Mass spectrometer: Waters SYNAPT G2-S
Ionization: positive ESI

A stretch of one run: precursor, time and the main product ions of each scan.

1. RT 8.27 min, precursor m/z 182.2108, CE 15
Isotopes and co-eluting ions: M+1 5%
68.0664:17 98.9947:64 110.1362:100 142.0554:70 145.1873:57 149.0664:46 156.0134:83 182.2130:70

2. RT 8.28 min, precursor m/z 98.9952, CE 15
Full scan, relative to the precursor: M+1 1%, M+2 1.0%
73.0301:57 92.5068:100 94.3633:58

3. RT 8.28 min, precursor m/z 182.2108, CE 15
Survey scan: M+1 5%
69.9702:65 98.9966:95 107.9581:72 107.9887:81 114.1452:89 140.1216:49 182.2099:100

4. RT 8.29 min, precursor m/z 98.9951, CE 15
61.4176:16 74.3104:17 75.3504:18 80.8042:16 81.4915:17 84.6354:24 95.4392:100

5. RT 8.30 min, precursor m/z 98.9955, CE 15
50.9276:27 51.0635:7 53.0466:50 54.9446:33 56.0865:11 58.9632:17 59.0756:19 61.0786:22 61.8934:9 62.0264:22 69.9107:48 72.0038:7 72.9816:51 75.0094:27 78.0624:16 78.8861:16 79.8841:17 79.9944:14 81.1006:74 82.8751:42 83.0424:34 83.1018:8 86.9326:10 87.8683:7 87.9555:68 89.8854:75 90.9728:100 98.9967:15

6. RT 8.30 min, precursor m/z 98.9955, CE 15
51.3919:38 53.3498:51 62.3119:25 62.7254:42 66.0892:73 66.6574:34 67.2909:51 68.0244:61 72.6180:25 78.4485:67 78.7813:26 79.3896:35 80.1802:37 82.8020:29 85.6136:100 87.2044:34 88.1415:42 88.6873:58

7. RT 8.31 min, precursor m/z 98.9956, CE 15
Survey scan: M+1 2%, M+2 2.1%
50.9229:54 54.9046:50 55.0231:99 58.0388:71 58.9689:25 62.9986:30 63.9334:31 64.0845:23 65.0368:20 70.0487:15 75.0120:33 76.9293:19 77.0126:20 78.9889:20 79.0880:34 81.9946:16 83.0334:100 85.0815:71 85.0871:19 86.1216:38 88.0420:22 89.0199:24 89.8890:20 91.1085:36 92.9482:33 93.0714:29 94.1244:34 94.8840:56

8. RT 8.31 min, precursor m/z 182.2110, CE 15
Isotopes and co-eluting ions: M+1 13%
69.0118:42 69.9920:100 77.0979:77 98.9955:83 102.1373:32 108.0992:29 109.0674:48 124.0989:39 128.9502:81 149.0401:42 166.9751:79 171.9266:99 179.9281:25

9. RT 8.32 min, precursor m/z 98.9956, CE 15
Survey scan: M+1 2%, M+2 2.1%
55.4956:100 77.0203:41 87.6202:43 87.6756:37 89.1241:43

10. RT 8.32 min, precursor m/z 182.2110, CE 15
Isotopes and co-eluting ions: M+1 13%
98.0102:18 98.9945:25 109.0966:27 112.0938:33 153.8101:24 171.1751:13 182.2143:100

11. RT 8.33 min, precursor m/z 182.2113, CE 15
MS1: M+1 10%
51.6929:52 61.1250:35 73.6140:61 83.2880:50 87.3115:68 91.7393:29 94.3139:27 99.2742:27 106.4314:38 128.8063:100 142.0842:51 179.8152:47

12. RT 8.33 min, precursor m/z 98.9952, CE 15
56.8818:100 65.8694:68 69.1880:56 78.1801:34 86.9638:51

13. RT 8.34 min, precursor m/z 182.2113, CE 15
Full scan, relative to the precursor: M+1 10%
99.0002:40 100.0760:47 100.1307:38 100.9893:52 101.0282:38 106.0852:55 116.9085:43 117.0783:45 151.1426:48 155.1057:43 182.2110:100

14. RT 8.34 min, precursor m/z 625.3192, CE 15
53.9096:13 60.9867:16 68.9718:34 78.9284:22 85.8723:29 87.9821:22 95.0495:12 96.9784:22 106.1115:16 111.0018:18 123.9906:14 125.1016:18 134.0920:18 136.1736:19 148.1310:22 156.1480:16 247.2906:13 309.7179:14 327.1889:17 359.6936:20 370.4581:12 379.4439:12 437.2256:37 440.9062:14 553.2101:12 569.1532:17 585.9548:13 625.3175:100

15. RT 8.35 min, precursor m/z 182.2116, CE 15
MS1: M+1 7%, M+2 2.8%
83.0828:100 98.9946:71 99.9995:50 135.0256:77 153.1640:37 176.8464:37

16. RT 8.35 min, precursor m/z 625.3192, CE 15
155.9647:5 177.0827:3 198.2284:10 209.9637:3 211.1165:8 263.9580:9 265.2164:9 272.8046:3 315.9918:9 321.3082:7 325.4030:5 334.2386:3 357.9217:3 360.8715:3 378.1893:3 409.2090:3 415.4858:3 437.2249:9 438.2297:3 451.2424:5 509.8581:8 515.6276:7 521.2747:14 530.3887:3 571.7983:5 611.1236:3 611.3034:9 625.3192:100

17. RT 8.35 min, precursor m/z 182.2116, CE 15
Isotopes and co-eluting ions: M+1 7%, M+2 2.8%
83.0168:100 152.5210:45

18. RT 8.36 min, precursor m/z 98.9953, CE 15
51.9134:64 51.9793:69 57.0059:39 58.9055:81 58.9280:25 60.9949:25 61.0018:42 61.9620:29 62.0732:21 65.9297:50 67.0091:36 68.0973:77 69.0390:45 73.9181:24 74.8813:35 74.9378:20 75.0692:60 75.8974:32 78.8984:25 86.0733:72 86.9141:56 86.9597:67 87.0101:87 90.9937:42 91.8866:29 93.8560:100 94.9010:66 96.9623:69

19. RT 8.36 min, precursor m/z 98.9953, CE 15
54.5649:100 57.5336:29 62.8481:29 64.9929:21 75.1862:41 83.4932:27

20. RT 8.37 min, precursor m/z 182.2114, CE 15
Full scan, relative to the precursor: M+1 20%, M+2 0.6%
50.9028:51 52.0496:38 55.0120:51 55.9884:43 57.9005:37 60.0610:100 60.9700:60 69.0156:69 69.9098:40 76.9375:89 90.9195:58 95.9232:48 98.1224:44 105.1368:43 110.1413:88 112.8410:69 114.9765:54 115.1523:68 136.8195:62 136.9956:85 137.9277:37 138.9057:57 150.8566:39 151.1449:54 154.9517:84 166.1276:48 171.8074:37 180.0493:42

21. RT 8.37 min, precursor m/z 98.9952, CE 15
63.7532:42 71.8211:100 76.2004:71 95.6771:93

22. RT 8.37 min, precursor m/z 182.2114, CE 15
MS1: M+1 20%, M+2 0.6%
55.3709:18 100.1308:38 102.6930:29 111.5875:32 133.1916:100 142.4857:26 177.3276:60 182.2130:17

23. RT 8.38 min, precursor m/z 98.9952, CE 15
50.2815:100 66.0767:41 79.2394:41

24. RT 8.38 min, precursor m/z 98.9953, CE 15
50.9339:86 50.9380:45 50.9948:16 53.9742:56 54.8927:15 57.0831:54 57.9449:67 57.9546:56 59.0058:25 59.8990:100 62.0539:26 64.0133:17 65.0683:25 67.0148:30 68.9250:21 72.0954:55 73.8739:65 74.0780:35 76.0890:30 77.0854:40 84.9559:96 89.0013:43 89.8974:42 90.0489:49 95.8617:33 96.0676:47 96.9598:42 97.0257:35

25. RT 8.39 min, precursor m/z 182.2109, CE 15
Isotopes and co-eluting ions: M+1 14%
55.9950:16 67.0557:81 77.9976:42 84.1007:15 99.0250:88 113.0663:11 115.0101:65 128.0854:15 137.1405:17 147.8953:8 147.9501:100 164.0691:10 171.1023:8 182.2146:48

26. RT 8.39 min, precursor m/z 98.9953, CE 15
55.0180:100 63.2875:61

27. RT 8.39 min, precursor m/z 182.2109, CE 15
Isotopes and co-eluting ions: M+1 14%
98.9951:100 110.0575:60 140.1044:36 141.0940:39 144.0840:21 182.2092:93

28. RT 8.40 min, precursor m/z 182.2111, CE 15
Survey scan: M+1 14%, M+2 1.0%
52.9366:54 57.8981:45 67.9033:44 73.0208:32 73.0488:65 78.0274:100 84.9013:39 88.0033:48 91.9200:52 98.9859:58 99.1033:35 106.8932:41 107.0994:35 114.8805:41 119.9728:38 122.1099:52 124.0444:53 127.0550:99 131.9469:33 132.9702:70 136.8758:37 140.9487:78 155.0361:32 156.9484:45 158.8940:36 163.1861:36 165.1768:51 169.1383:55

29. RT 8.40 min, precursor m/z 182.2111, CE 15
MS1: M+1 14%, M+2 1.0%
77.9346:5 86.9266:13 97.9534:20 112.0318:9 112.1121:20 115.0452:24 133.0424:11 166.0076:100 182.2072:5

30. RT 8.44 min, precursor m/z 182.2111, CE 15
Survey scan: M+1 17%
96.1009:55 100.1329:85 108.0228:35 121.1204:27 128.0835:100

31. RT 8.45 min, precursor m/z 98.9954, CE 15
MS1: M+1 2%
53.1929:100 62.2715:17 72.0050:50

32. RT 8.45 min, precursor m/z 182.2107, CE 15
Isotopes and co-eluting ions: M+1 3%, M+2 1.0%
141.1232:25 143.1935:100 163.3876:31 182.2145:35

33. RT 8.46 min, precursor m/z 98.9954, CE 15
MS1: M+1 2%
62.1458:100

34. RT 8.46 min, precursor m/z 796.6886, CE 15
63.9328:50 71.0215:96 84.0998:42 94.9019:77 162.9540:66 163.8948:56 185.0962:51 186.8168:47 205.0294:56 261.2717:48 281.8308:46 316.6915:75 382.8382:86 397.1795:61 414.9703:92 449.0037:44 492.3536:70 554.2209:61 565.9848:63 579.1911:44 589.7979:52 597.8315:67 634.2584:100 661.4334:64 672.1747:47 701.9549:67 736.0712:45 756.8128:47

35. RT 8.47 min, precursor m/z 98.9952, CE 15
55.5893:31 57.5958:54 70.8154:24 80.8324:45 91.3421:83 93.4427:35 93.7511:31 95.8488:26 97.3545:100

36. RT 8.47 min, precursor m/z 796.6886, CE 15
121.0809:100 144.0893:26 171.9649:31 342.9230:38 352.3634:43 376.3215:25 380.3213:43 434.4002:50 442.4364:34 457.3572:47 469.2009:48 477.2618:45 496.2241:22 533.2448:24 668.1918:42 670.6763:30 672.4176:34 672.7868:37 673.4672:23 679.8437:83 680.8406:43 704.3000:34 712.0892:26 715.3839:31 770.4031:71 784.9146:25 790.4150:24 794.5024:30

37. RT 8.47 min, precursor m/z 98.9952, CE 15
51.0743:100 53.4712:61 68.9936:92

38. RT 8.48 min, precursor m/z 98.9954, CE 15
64.0639:76 73.1684:46 75.2806:100

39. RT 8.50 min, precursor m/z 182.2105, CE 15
53.9873:19 98.9922:18 98.9967:25 106.0347:12 125.9622:22 129.9865:17 153.0877:100 156.8444:12 182.2131:70

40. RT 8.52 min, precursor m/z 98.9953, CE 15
50.9316:47 51.0681:30 55.9753:20 56.9191:18 56.9415:55 62.0370:16 62.0623:64 62.9718:30 63.9415:20 65.0126:61 69.0608:34 69.0647:23 70.0358:18 71.0061:58 71.0786:45 73.0712:59 75.0378:39 76.0767:26 79.0084:76 81.0693:16 81.9425:23 82.8736:20 85.0887:83 90.9342:16 91.9426:65 94.0831:24 95.1058:100 96.9036:47

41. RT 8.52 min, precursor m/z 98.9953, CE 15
52.1909:56 53.1154:68 54.6394:42 60.6849:86 72.5155:100 76.2528:46 78.1464:38 86.5556:40

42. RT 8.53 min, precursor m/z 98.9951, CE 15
51.3825:32 60.5043:36 60.7903:28 62.2898:100 63.6673:29 68.6759:56 70.9923:27 71.5538:29 76.7615:82 77.0547:47 82.7285:53 82.7586:64 97.0364:40

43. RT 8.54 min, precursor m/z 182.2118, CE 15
51.9057:37 60.0748:38 62.0422:54 63.0818:43 73.0348:100 80.0118:43 83.9383:33 86.8909:87 93.9396:50 96.1066:74 97.0494:40 107.1288:76 110.0140:35 112.8661:33 113.8894:36 119.0333:32 126.9343:43 141.0432:40 143.0101:53 144.9033:56 145.9421:41 146.0180:56 147.8917:34 154.0959:33 155.8247:47 163.8867:46 172.0961:35 173.0444:32

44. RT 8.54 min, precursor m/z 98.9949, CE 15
53.0913:62 55.7703:75 56.2563:71 61.7662:58 71.8569:100 74.7774:86 75.5313:88 78.5642:78 94.4118:92

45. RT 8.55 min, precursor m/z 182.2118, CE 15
52.3900:59 53.1338:51 63.6720:82 67.3032:67 67.3265:46 67.3462:68 100.9929:44 118.8160:82 122.0275:49 136.4760:41 151.4636:54 176.6205:100

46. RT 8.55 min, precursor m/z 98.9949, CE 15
70.6628:100 81.5066:97

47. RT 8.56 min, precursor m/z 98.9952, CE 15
52.0672:40 54.0625:91 56.0772:13 58.0718:21 61.9764:35 63.0589:23 63.0706:18 63.9170:19 64.0631:12 64.9520:27 67.9483:18 67.9772:12 72.9875:51 73.0106:18 76.0308:12 77.9686:20 79.9296:19 79.9358:17 80.0186:13 87.9701:20 89.9666:27 90.0220:15 90.8917:13 91.0888:22 91.9264:100 93.0292:14 97.0607:14 97.0942:66

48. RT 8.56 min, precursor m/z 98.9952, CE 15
52.9984:35 65.9120:40 66.9460:73 73.0116:100 75.9940:48 78.8919:47

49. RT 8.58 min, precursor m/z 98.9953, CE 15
76.7864:38 78.4606:23 78.8985:100 90.2047:69

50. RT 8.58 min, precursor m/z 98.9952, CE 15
50.0461:28 52.9181:21 52.9579:48 55.0472:21 57.9979:100 58.0120:49 63.0627:25 63.8923:21 65.0014:60 67.0671:31 69.0463:98 71.9219:22 73.1049:24 74.0032:32 75.0138:32 77.0478:20 82.9620:25 83.0623:32 86.0828:81 88.9920:38 89.8860:50 91.9091:41 92.0040:22 93.0693:75 94.1056:27 94.8590:55 95.8786:62 96.0041:31

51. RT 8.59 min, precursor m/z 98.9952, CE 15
52.9817:67 64.0097:100 74.8813:42 74.9361:57 95.0930:50
